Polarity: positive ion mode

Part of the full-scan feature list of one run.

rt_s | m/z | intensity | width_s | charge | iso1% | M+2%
162 | 758.975 | 1.0e5 | 2 | - | - | -
162 | 758.776 | 8.3e4 | 2 | - | - | -
162 | 759.170 | 7.9e4 | 2 | - | - | -
162 | 948.460 | 5.4e4 | 2 | 1 | 11 | -
162 | 759.373 | 5.1e4 | 2 | - | - | -
165 | 282.171 | 7.7e5 | 2 | 1 | 12 | 1
165 | 478.240 | 6.1e4 | 2 | 2 | 51 | -
165 | 478.490 | 6.0e4 | 2 | 1 | 3 | -
165 | 432.279 | 8.7e4 | 2 | 1 | 16 | 3
165 | 437.235 | 6.9e4 | 2 | - | - | -
167 | 397.227 | 4.7e4 | 2 | 1 | 10 | -
170 | 476.306 | 1.0e5 | 2 | 1 | 16 | 3
170 | 481.261 | 7.0e4 | 2 | 1 | 16 | -
170 | 97.991 | 4.3e4 | 115 | - | - | -
171 | 235.181 | 2.3e5 | 2 | 1 | 12 | -
172 | 565.607 | 7.3e4 | 2 | 3 | 90 | -
173 | 565.281 | 5.9e4 | 2 | - | - | -
174 | 520.335 | 1.1e5 | 2 | 1 | 18 | 4
174 | 525.286 | 7.1e4 | 2 | - | - | -
177 | 609.309 | 7.8e4 | 2 | 1 | 21 | 5
177 | 604.354 | 6.2e4 | 2 | 1 | 24 | -
178 | 564.358 | 1.2e5 | 2 | 1 | 20 | 4
178 | 569.313 | 6.2e4 | 2 | 1 | 22 | -
179 | 459.482 | 9.0e4 | 2 | - | - | -
179 | 459.229 | 8.1e4 | 2 | 2 | 54 | -
180 | 592.367 | 6.2e4 | 2 | 1 | 26 | 5
180 | 648.378 | 8.1e4 | 2 | 1 | 25 | -
180 | 653.336 | 7.0e4 | 2 | - | - | -
181 | 214.919 | 1.1e6 | 2 | 1 | 4 | -
181 | 84.960 | 8.8e5 | 1 | - | - | -
181 | 186.923 | 2.1e5 | 3 | - | - | -
181 | 344.878 | 2.0e5 | 2 | - | - | -
181 | 232.929 | 1.2e5 | 1 | - | - | -
181 | 298.043 | 5.7e4 | 1 | - | - | -
182 | 608.385 | 9.4e4 | 2 | 1 | 24 | 5
182 | 613.339 | 4.9e4 | 2 | - | - | -
184 | 692.404 | 7.5e4 | 2 | 1 | 24 | 6
184 | 697.361 | 6.2e4 | 2 | 1 | 25 | 7
185 | 652.410 | 6.1e4 | 2 | 1 | 23 | 7
187 | 726.341 | 7.6e4 | 2 | 2 | 69 | -
187 | 736.433 | 5.9e4 | 2 | 1 | 27 | 8
187 | 470.761 | 1.5e5 | 2 | 2 | 49 | -
190 | 182.191 | 1.6e5 | 2 | 1 | 11 | -
195 | 772.443 | 7.2e4 | 3 | 1 | 33 | 7
196 | 750.462 | 2.4e5 | 3 | 1 | 30 | 6
198 | 758.431 | 3.3e5 | 2 | 1 | 30 | 6
198 | 736.447 | 2.7e5 | 2 | 1 | 28 | 6
199 | 606.372 | 4.9e4 | 3 | 2 | 51 | -
199 | 779.615 | 7.7e4 | 3 | - | - | -
199 | 857.473 | 6.3e4 | 4 | - | - | -
199 | 779.794 | 4.8e4 | 3 | - | - | -
199 | 952.636 | 4.5e4 | 4 | - | - | -
200 | 779.524 | 7.2e4 | 4 | - | - | -
200 | 714.646 | 7.0e4 | 4 | - | - | -
200 | 714.814 | 5.6e4 | 3 | - | - | -
200 | 769.154 | 5.5e4 | 3 | - | - | -
200 | 705.223 | 5.4e4 | 4 | - | - | -
200 | 769.339 | 4.8e4 | 3 | - | - | -
201 | 628.381 | 5.9e4 | 2 | 2 | 53 | -
201 | 576.374 | 4.9e4 | 3 | 1 | 25 | -
201 | 750.462 | 1.9e6 | 2 | 1 | 28 | 6
201 | 772.443 | 6.8e5 | 3 | 1 | 31 | 7
201 | 592.371 | 3.1e5 | 3 | 1 | 25 | 4
201 | 732.450 | 1.3e5 | 3 | 1 | 33 | -
201 | 574.358 | 1.0e5 | 3 | 1 | 24 | -
201 | 556.348 | 6.3e4 | 3 | 1 | 27 | 10
201 | 750.743 | 6.0e4 | 2 | 1 | 7 | -
201 | 734.466 | 6.6e4 | 2 | 1 | 30 | -
202 | 650.396 | 7.1e4 | 2 | 2 | 69 | -
202 | 652.870 | 5.2e4 | 3 | 2 | 59 | -
204 | 672.408 | 7.6e4 | 2 | 2 | 61 | -
204 | 674.886 | 5.5e4 | 2 | 2 | 57 | -
205 | 694.419 | 7.2e4 | 3 | 2 | 66 | -
205 | 696.900 | 4.6e4 | 3 | 2 | 64 | -
206 | 758.430 | 2.1e5 | 2 | 1 | 30 | -
206 | 718.434 | 1.1e5 | 2 | - | - | -
206 | 719.427 | 4.4e4 | 3 | - | - | -
207 | 716.434 | 6.2e4 | 2 | 2 | 64 | -
208 | 750.462 | 7.0e5 | 2 | 1 | 27 | 6
208 | 592.367 | 1.2e5 | 2 | 1 | 26 | -
208 | 738.448 | 4.5e4 | 2 | 2 | 72 | -
208 | 574.358 | 1.7e5 | 2 | 1 | 25 | -
209 | 772.443 | 2.9e5 | 3 | 1 | 29 | 7
209 | 773.444 | 8.8e4 | 3 | 1 | 23 | -
209 | 732.455 | 2.8e5 | 3 | 1 | 31 | -
210 | 734.437 | 8.9e4 | 2 | 1 | 27 | 11
211 | 214.919 | 1.1e6 | 1 | - | - | -
211 | 84.960 | 9.2e5 | 1 | - | - | -
211 | 232.929 | 1.2e5 | 1 | - | - | -
211 | 748.446 | 3.9e5 | 2 | 1 | 30 | -
211 | 718.434 | 7.3e4 | 2 | 1 | 32 | -
213 | 218.212 | 8.0e4 | 2 | 1 | 12 | -
216 | 695.881 | 7.5e4 | 3 | 2 | 73 | -
216 | 476.908 | 4.5e4 | 2 | 3 | 76 | -
216 | 695.886 | 6.3e4 | 2 | 2 | 88 | -
217 | 720.454 | 2.0e6 | 4 | 1 | 31 | 6
217 | 720.723 | 8.1e4 | 4 | 1 | 14 | -
217 | 233.077 | 4.6e4 | 3 | 1 | 11 | -
217 | 742.434 | 1.0e6 | 4 | 1 | 29 | 5
217 | 430.331 | 1.4e5 | 2 | 1 | 23 | -
